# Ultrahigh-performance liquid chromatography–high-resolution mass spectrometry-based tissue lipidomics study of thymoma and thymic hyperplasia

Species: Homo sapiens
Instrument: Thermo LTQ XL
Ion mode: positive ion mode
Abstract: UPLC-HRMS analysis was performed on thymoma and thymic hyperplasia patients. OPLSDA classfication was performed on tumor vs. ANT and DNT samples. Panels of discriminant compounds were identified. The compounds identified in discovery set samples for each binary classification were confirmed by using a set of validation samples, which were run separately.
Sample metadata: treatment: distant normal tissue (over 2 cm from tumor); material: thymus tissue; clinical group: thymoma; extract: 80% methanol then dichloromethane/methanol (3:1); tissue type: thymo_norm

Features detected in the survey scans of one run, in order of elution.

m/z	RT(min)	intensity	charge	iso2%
372.257	0.57	8.9e3	-	-
242.175	0.57	8.6e3	-	-
113.095	0.57	8.3e3	-	-
378.320	0.57	8.1e3	-	-
602.252	0.57	8.0e3	-	-
299.268	0.57	5.9e3	-	-
258.110	0.57	5.7e3	-	-
544.360	0.59	4.3e4	1	-
285.253	0.59	3.9e4	-	-
266.151	0.59	3.1e4	-	-
200.164	0.59	2.3e4	-	-
273.493	0.59	1.7e4	-	-
258.206	0.59	1.4e4	-	-
409.160	0.59	1.3e4	-	-
148.060	0.59	1.1e4	-	-
288.252	0.59	7.8e3	-	-
633.255	0.59	6.8e3	-	-
272.185	0.59	5.8e3	-	-
508.264	0.59	5.5e3	-	-
548.258	0.59	5.4e3	-	-
387.179	0.60	5.7e4	1	-
839.336	0.60	5.4e4	1	-
518.308	0.60	5.1e4	1	-
240.196	0.60	4.7e4	-	-
616.417	0.60	2.7e4	-	-
244.227	0.60	2.2e4	-	-
602.401	0.60	2.0e4	-	-
460.228	0.60	1.7e4	-	-
632.412	0.60	1.6e4	-	-
147.112	0.60	1.4e4	-	-
527.308	0.60	1.3e4	-	-
256.191	0.60	9.1e3	-	-
272.223	0.60	7.2e3	-	-
170.066	0.62	4.6e4	-	-
660.444	0.62	4.0e4	1	-
460.245	0.62	3.4e4	-	-
432.216	0.62	3.3e4	-	-
504.292	0.62	2.8e4	1	-
818.406	0.62	2.1e4	1	-
510.280	0.62	2.1e4	-	-
318.286	0.62	2.0e4	-	-
432.201	0.62	1.7e4	-	-
115.068	0.62	1.6e4	-	-
270.316	0.62	1.5e4	-	-
460.330	0.62	1.2e4	-	-
254.211	0.62	1.2e4	-	-
503.308	0.62	1.2e4	-	-
260.258	0.62	1.1e4	-	-
536.332	0.62	9.7e3	-	-
274.200	0.62	7.8e3	-	-
274.291	0.63	4.7e4	-	-
433.251	0.63	4.5e4	-	-
192.138	0.63	3.8e4	-	-
274.256	0.63	3.4e4	-	-
621.272	0.63	2.1e4	1	-
632.252	0.63	2.1e4	-	-
461.256	0.63	1.9e4	-	-
198.739	0.63	1.6e4	-	-
848.461	0.63	1.2e4	-	-
486.283	0.63	1.0e4	-	-
490.305	0.63	1.0e4	-	-
552.327	0.63	9.9e3	-	-
196.862	0.65	3.6e4	-	-
476.274	0.65	2.5e4	-	-
108.060	0.65	2.0e4	-	-
363.335	0.65	1.7e4	-	-
851.393	0.65	1.6e4	-	-
733.517	0.65	1.6e4	-	-
794.964	0.65	1.5e4	-	-
488.308	0.65	1.3e4	-	-
965.602	0.65	1.2e4	-	-
534.280	0.65	1.2e4	-	-
189.097	0.65	1.0e4	-	-
528.215	0.65	8.2e3	-	-
196.782	0.65	8.2e3	-	-
196.942	0.65	7.9e3	-	-
315.301	0.65	7.6e3	-	-
312.300	0.65	5.3e3	-	-
283.741	0.66	3.3e4	-	-
244.263	0.66	3.0e4	-	-
242.211	0.66	2.1e4	-	-
256.227	0.66	2.0e4	-	-
244.227	0.66	1.9e4	-	-
529.324	0.66	1.8e4	-	-
200.237	0.66	1.7e4	-	-
492.269	0.66	1.7e4	-	-
151.035	0.66	1.6e4	-	-
274.711	0.66	1.3e4	-	-
267.243	0.66	1.2e4	-	-
269.165	0.66	1.2e4	-	-
198.747	0.66	1.0e4	-	-
256.251	0.66	8.6e3	-	-
494.284	0.66	7.2e3	-	-
502.277	0.66	7.0e3	-	-
489.302	0.68	5.0e4	-	-
437.174	0.68	4.5e4	1	-
415.202	0.68	2.3e4	1	-
198.742	0.68	1.9e4	-	-
512.295	0.68	1.4e4	-	-
474.282	0.68	1.4e4	-	-
794.958	0.68	1.3e4	-	-
460.204	0.68	1.3e4	-	-
436.166	0.68	1.1e4	2	-
135.078	0.68	1.0e4	-	-
460.193	0.68	9.7e3	-	-
198.735	0.68	7.1e3	-	-
291.242	0.68	6.7e3	-	-
313.285	0.68	6.2e3	-	-
354.227	0.68	5.6e3	-	-
316.284	0.69	3.8e4	-	-
288.289	0.69	3.7e4	-	-
518.285	0.69	2.5e4	-	-
301.284	0.69	1.5e4	-	-
268.227	0.69	1.3e4	-	-
483.246	0.69	1.1e4	-	-
482.188	0.69	1.1e4	-	-
617.995	0.69	7.5e3	-	-
392.286	0.69	6.0e3	-	-
686.459	0.71	1.8e4	-	-
343.294	0.71	1.5e4	-	-
494.381	0.71	1.4e4	-	-
210.196	0.71	4.4e3	-	-
187.126	0.71	3.7e3	-	-
530.231	0.72	5.4e4	1	-
167.012	0.72	4.6e4	-	-
439.190	0.72	2.4e4	-	-
434.382	0.72	2.0e4	-	-
386.325	0.72	1.3e4	-	-
278.247	0.72	8.6e3	-	-
431.382	0.72	7.0e3	-	-
143.154	0.72	5.9e3	-	-
330.300	0.72	4.7e3	-	-
708.284	0.74	2.4e4	1	-
332.119	0.74	1.8e4	-	-
220.112	0.74	1.7e4	-	-
664.158	0.74	1.1e4	-	-
350.267	0.74	1.0e4	-	-
139.050	0.74	7.6e3	-	-
324.274	0.74	7.2e3	-	-
157.133	0.74	6.0e3	-	-
388.340	0.74	4.9e3	-	-
646.149	0.74	4.5e3	-	-
159.149	0.74	4.4e3	-	-
186.148	0.74	3.7e3	-	-
716.505	0.75	2.3e4	1	-
206.096	0.75	1.8e4	-	-
442.314	0.75	1.6e4	-	-
280.248	0.75	1.4e4	-	-
619.161	0.75	1.0e4	-	-
339.300	0.75	9.7e3	-	-
427.351	0.75	6.1e3	-	-
141.113	0.75	5.0e3	-	-
130.158	0.77	5.8e4	-	-
366.299	0.77	5.3e4	1	-
411.357	0.77	5.0e4	1	-
500.275	0.77	4.8e4	1	-
343.331	0.77	4.3e4	-	-
139.122	0.77	2.3e4	-	-
280.263	0.77	2.0e4	-	-
620.433	0.77	1.5e4	1	-
117.138	0.77	1.5e4	-	-
678.209	0.77	1.2e4	1	-
664.458	0.77	8.6e3	-	-
272.295	0.77	8.0e3	-	-
361.341	0.77	6.9e3	-	-
572.432	0.77	3.5e3	-	-
314.341	0.79	4.8e4	1	-
522.412	0.79	2.6e4	1	-
171.149	0.79	1.9e4	-	-
518.321	0.79	1.8e4	-	-
332.330	0.79	1.7e4	-	-
576.408	0.79	1.6e4	-	-
416.266	0.79	1.5e4	-	-
443.672	0.79	1.1e4	2	-
328.357	0.79	1.1e4	-	-
359.326	0.79	1.0e4	-	-
344.315	0.79	1.0e4	-	-
468.306	0.79	8.8e3	-	-
797.309	0.79	8.2e3	-	-
636.396	0.79	8.1e3	-	-
314.268	0.79	8.0e3	-	-
672.481	0.79	7.9e3	-	-
286.237	0.79	7.6e3	-	-
475.336	0.79	6.2e3	-	-
342.299	0.79	5.4e3	-	-
488.356	0.80	4.8e4	1	-
332.294	0.80	2.8e4	-	-
400.167	0.80	2.7e4	2	-
395.362	0.80	2.4e4	1	-
532.382	0.80	2.2e4	-	-
568.336	0.80	1.8e4	1	-
205.086	0.80	1.8e4	-	-
472.361	0.80	1.5e4	-	-
429.367	0.80	1.3e4	1	-
297.082	0.80	1.2e4	-	-
592.369	0.80	8.7e3	-	-
322.273	0.80	8.4e3	-	-
522.279	0.80	7.5e3	-	-
329.316	0.80	7.4e3	-	-
360.346	0.80	7.4e3	-	-
